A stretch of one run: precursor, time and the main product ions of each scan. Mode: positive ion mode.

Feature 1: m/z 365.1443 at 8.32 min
m/z, Relative intensity
107.9650, 925
133.0881, 888
140.9958, 740
145.0664, 962
173.0127, 814
181.1582, 888
227.9682, 888
243.0967, 999
314.2440, 777
319.1299, 888
322.2130, 703
363.2976, 888

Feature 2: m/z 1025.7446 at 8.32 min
m/z, Relative intensity
115.1115, 58
173.1513, 61
184.8968, 64
189.9073, 64
206.9018, 67
213.0060, 55
367.2570, 61
370.7897, 61
427.1527, 53
615.5927, 55
991.7189, 58
1020.7639, 86
1021.7878, 355
1022.7793, 144
1023.7147, 42
1023.7823, 50
1025.7316, 999

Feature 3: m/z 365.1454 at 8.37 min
m/z, Relative intensity
151.0974, 740
192.9412, 999
243.1002, 481
280.1050, 703
318.8813, 777
363.1783, 555
363.2041, 666

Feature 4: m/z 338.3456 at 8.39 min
m/z, Relative intensity
107.9661, 204
111.0797, 216
114.0921, 261
115.1009, 363
128.1081, 238
153.1622, 216
177.1646, 284
184.1722, 601
185.1430, 227
212.1944, 216
223.2085, 227
247.2406, 216
251.1322, 238
255.9344, 261
261.2447, 261
265.2474, 227
303.3062, 908
304.3066, 431
321.3192, 999
336.0847, 250
338.3416, 851

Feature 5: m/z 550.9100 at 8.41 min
m/z, Relative intensity
173.1545, 93
174.1522, 97
214.1567, 89
249.2046, 93
270.2184, 117
282.2767, 89
289.2390, 165
299.7400, 109
300.2896, 105
327.7469, 89
427.2926, 101
499.3819, 89
505.3262, 101
539.9189, 266
540.4139, 483
540.9157, 109
542.3924, 201
542.8917, 226
543.3888, 101
548.4296, 524
548.9313, 423
550.9034, 999

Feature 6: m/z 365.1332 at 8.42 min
m/z, Relative intensity
107.9624, 41
243.0958, 56
257.2529, 48
365.1374, 999

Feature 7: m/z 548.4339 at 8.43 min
m/z, Relative intensity
115.1118, 141
173.1538, 257
214.1520, 71
231.1939, 89
233.1769, 79
243.1701, 82
270.2159, 69
272.1925, 65
277.2109, 62
289.2398, 97
299.2374, 67
301.2205, 57
327.7626, 72
539.9141, 633
540.4141, 532
540.9176, 116
541.4177, 96
542.3912, 233
542.8978, 101
543.3939, 94
544.7563, 45
548.4264, 999

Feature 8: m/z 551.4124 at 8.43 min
m/z, Relative intensity
115.1132, 194
117.0888, 134
173.1533, 90
174.1588, 88
186.1234, 82
231.1976, 85
232.2005, 137
243.1751, 85
269.7141, 181
301.2262, 123
429.2955, 134
463.3649, 85
539.9124, 287
540.4119, 520
540.9138, 153
542.3926, 178
542.8963, 266
543.3963, 96
548.4254, 539
548.9245, 586
549.4272, 170
551.4082, 999

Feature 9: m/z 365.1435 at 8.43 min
m/z, Relative intensity
154.1034, 999
158.9637, 826
201.0215, 999
243.0953, 608
280.0916, 826
319.0232, 913

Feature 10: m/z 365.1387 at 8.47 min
m/z, Relative intensity
107.9629, 29
149.0184, 32
216.9440, 29
243.1037, 43
265.2637, 28
365.1356, 999

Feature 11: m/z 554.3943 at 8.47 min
m/z, Relative intensity
115.1122, 101
173.1525, 69
186.1423, 51
214.1550, 83
223.0628, 47
233.1775, 47
243.1741, 122
272.1963, 120
272.7011, 130
302.2226, 55
330.2393, 47
514.4434, 51
542.3926, 215
542.8901, 188
543.3976, 166
543.8979, 116
550.3621, 49
550.9060, 653
551.4065, 999
551.9044, 732
552.4111, 91
554.3869, 345

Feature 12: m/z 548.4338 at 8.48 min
m/z, Relative intensity
115.1113, 203
117.0912, 85
173.1527, 255
175.1316, 57
231.1965, 148
232.1997, 49
233.1734, 60
243.1761, 64
269.7189, 163
270.2205, 65
272.1951, 55
298.7390, 93
299.2406, 85
301.2188, 56
327.7604, 57
539.9139, 699
540.4144, 566
540.9160, 167
541.4144, 48
542.3904, 318
542.8933, 145
548.4276, 999

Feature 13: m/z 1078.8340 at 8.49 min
m/z, Relative intensity
97.0646, 476
107.9671, 704
116.1098, 431
117.0929, 363
173.1540, 999
231.2036, 522
278.8720, 454
289.2332, 726
350.7995, 454
425.3160, 454
454.7790, 545
967.8104, 318
993.6484, 476
1061.8043, 409
1062.7897, 431

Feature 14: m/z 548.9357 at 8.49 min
m/z, Relative intensity
115.1115, 273
117.0916, 77
173.1539, 283
174.1573, 70
231.1982, 103
233.1758, 147
269.7203, 121
272.2011, 82
289.2397, 75
298.7469, 80
301.2135, 77
302.2130, 69
327.7612, 95
347.2748, 78
539.9139, 999
540.4180, 848
540.9193, 200
541.4174, 98
542.3912, 438
542.8878, 158
543.3926, 113
548.9283, 618

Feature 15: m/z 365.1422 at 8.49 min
m/z, Relative intensity
151.0975, 41
211.2137, 47
243.1013, 43
257.2178, 43
274.0623, 60
365.1374, 999

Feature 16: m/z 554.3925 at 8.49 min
m/z, Relative intensity
115.1139, 118
173.1533, 209
185.1351, 115
214.1577, 271
231.1963, 88
301.2281, 142
302.2244, 80
311.2215, 80
331.7361, 80
354.8551, 77
371.2404, 88
388.7895, 83
428.3164, 124
429.2839, 136
485.3479, 77
542.3959, 256
542.8906, 174
543.3945, 256
550.9034, 755
551.4076, 999
551.9100, 814
552.4098, 283

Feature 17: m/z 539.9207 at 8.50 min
m/z, Relative intensity
115.1128, 542
117.0932, 247
173.1534, 999
174.1555, 129
175.1342, 320
214.1574, 348
231.1946, 311
232.1992, 150
233.1734, 295
241.1918, 146
269.7177, 372
270.2179, 364
272.1913, 117
289.2374, 210
298.7373, 129
301.2198, 279
301.7121, 117
327.7603, 214
328.2570, 174
347.2782, 142
365.2911, 121
422.3466, 133

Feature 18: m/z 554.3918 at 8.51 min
m/z, Relative intensity
115.1137, 353
173.1550, 162
184.9536, 162
185.1348, 235
231.1972, 338
240.8582, 162
243.1768, 588
272.2025, 162
350.9076, 169
359.2694, 235
369.2547, 162
481.3672, 169
535.9713, 176
542.3743, 382
542.8921, 404
543.3904, 485
543.9003, 176
550.9061, 926
551.4036, 999
551.5247, 191
551.9057, 926
552.4084, 294

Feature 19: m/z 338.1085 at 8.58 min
m/z, Relative intensity
145.9945, 426
178.9917, 311
195.0207, 311
267.2068, 311
277.2109, 328
335.2248, 360
336.1819, 246
338.1061, 999

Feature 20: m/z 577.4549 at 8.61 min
m/z, Relative intensity
115.1119, 119
117.0898, 79
173.1534, 255
174.1590, 94
189.1462, 56
231.1977, 79
233.1738, 75
241.1987, 56
269.7216, 48
272.2088, 52
298.7394, 52
327.7688, 54
371.2583, 50
568.9337, 458
569.4324, 391
569.9328, 215
570.3461, 50
570.4386, 77
571.4141, 73
571.9116, 146
572.4088, 69
577.4473, 999

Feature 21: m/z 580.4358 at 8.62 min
m/z, Relative intensity
115.1136, 256
117.0918, 125
129.9893, 109
173.1497, 259
214.1577, 144
231.1973, 122
233.1754, 86
269.7398, 86
272.1956, 135
387.2706, 128
413.9105, 96
489.8440, 90
568.9330, 295
569.4339, 333
569.9409, 349
571.4060, 461
571.9100, 96
572.4140, 173
577.4481, 833
577.9481, 999
578.4459, 407
580.4276, 958

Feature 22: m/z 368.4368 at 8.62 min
m/z, Relative intensity
120.1024, 125
141.1051, 164
147.1208, 158
189.0040, 131
197.9943, 164
205.1238, 131
235.2262, 158
269.8816, 158
365.9838, 92
366.1386, 999

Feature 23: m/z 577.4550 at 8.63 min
m/z, Relative intensity
115.1101, 119
116.1162, 36
117.0910, 74
173.1533, 139
175.1321, 32
231.1981, 68
233.1767, 36
243.1818, 37
269.7140, 50
298.7435, 62
299.7416, 43
327.7662, 33
356.7766, 59
568.9338, 524
569.4351, 245
569.9393, 125
570.4346, 47
570.9313, 36
571.4081, 170
571.9171, 136
572.4108, 55
577.4474, 999

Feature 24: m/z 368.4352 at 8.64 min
m/z, Relative intensity
106.9531, 182
130.9933, 211
301.1391, 192
309.1405, 192
338.4068, 192
365.9590, 211
366.1359, 999

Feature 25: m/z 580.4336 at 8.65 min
m/z, Relative intensity
115.1130, 201
117.0926, 117
173.1538, 373
174.1536, 73
231.1965, 128
233.1738, 86
269.7216, 102
298.7369, 82
299.2385, 69
301.2191, 110
327.7616, 84
568.9321, 438
569.4357, 291
569.9384, 152
570.4412, 80
571.4098, 148
571.9119, 138
572.4176, 93
577.4479, 777
577.9512, 985
578.4506, 525
580.4271, 999

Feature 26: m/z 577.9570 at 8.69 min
m/z, Relative intensity
115.1115, 152
117.0904, 87
173.1522, 310
175.1332, 71
231.1962, 129
233.1761, 86
269.7195, 102
272.1975, 45
289.2372, 53
298.7395, 83
327.7592, 94
330.2366, 52
356.7822, 52
359.7570, 45
405.3211, 49
568.9337, 675
569.4356, 425
569.9365, 184
571.4102, 249
571.9103, 131
572.4137, 87
577.9503, 999

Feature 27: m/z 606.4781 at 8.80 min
m/z, Relative intensity
115.1149, 347
147.0630, 206
173.1552, 470
174.1625, 182
175.1324, 297
212.1884, 223
231.1995, 380
233.0633, 190
298.7363, 322
299.2167, 190
315.2419, 198
414.8253, 198
424.3260, 182
537.4308, 182
597.9495, 999
598.4583, 611
598.9564, 462
599.4218, 190
600.4406, 314
600.9197, 380
601.1364, 231
604.9230, 206

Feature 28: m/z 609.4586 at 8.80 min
m/z, Relative intensity
117.0884, 225
133.0857, 159
134.0876, 152
173.1041, 159
173.1564, 198
243.1790, 165
289.2337, 185
311.2271, 245
339.1566, 152
442.8549, 185
597.9463, 218
598.4586, 483
598.9561, 179
599.4617, 298
600.4182, 198
600.9263, 185
601.4279, 159
606.1529, 159
606.4644, 767
606.9705, 999
607.4734, 649
607.8379, 212

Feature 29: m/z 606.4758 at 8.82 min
m/z, Relative intensity
115.1111, 36
117.0880, 106
152.0397, 33
159.1417, 37
173.1533, 151
175.1309, 44
231.1946, 100
233.1752, 109
241.1994, 32
272.2009, 39
291.2132, 40
298.7382, 48
347.2803, 38
444.8192, 32
529.4043, 33
545.3674, 34
597.9588, 200
598.4595, 201
598.9551, 72
600.4318, 64
600.9357, 65
606.4675, 999

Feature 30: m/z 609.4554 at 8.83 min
m/z, Relative intensity
115.1124, 163
117.0906, 158
173.1532, 275
175.1315, 102
214.1528, 59
231.1948, 62
233.1760, 95
269.7222, 99
270.2202, 59
298.7454, 78
301.2173, 79
415.3156, 60
597.9594, 501
598.4551, 327
598.9539, 146
599.4569, 121
600.4288, 131
600.9321, 162
601.4280, 99
606.4672, 959
606.9692, 999
607.4707, 704

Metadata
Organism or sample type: Homo sapiens
Acquired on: maXis
Material: skin swab
Data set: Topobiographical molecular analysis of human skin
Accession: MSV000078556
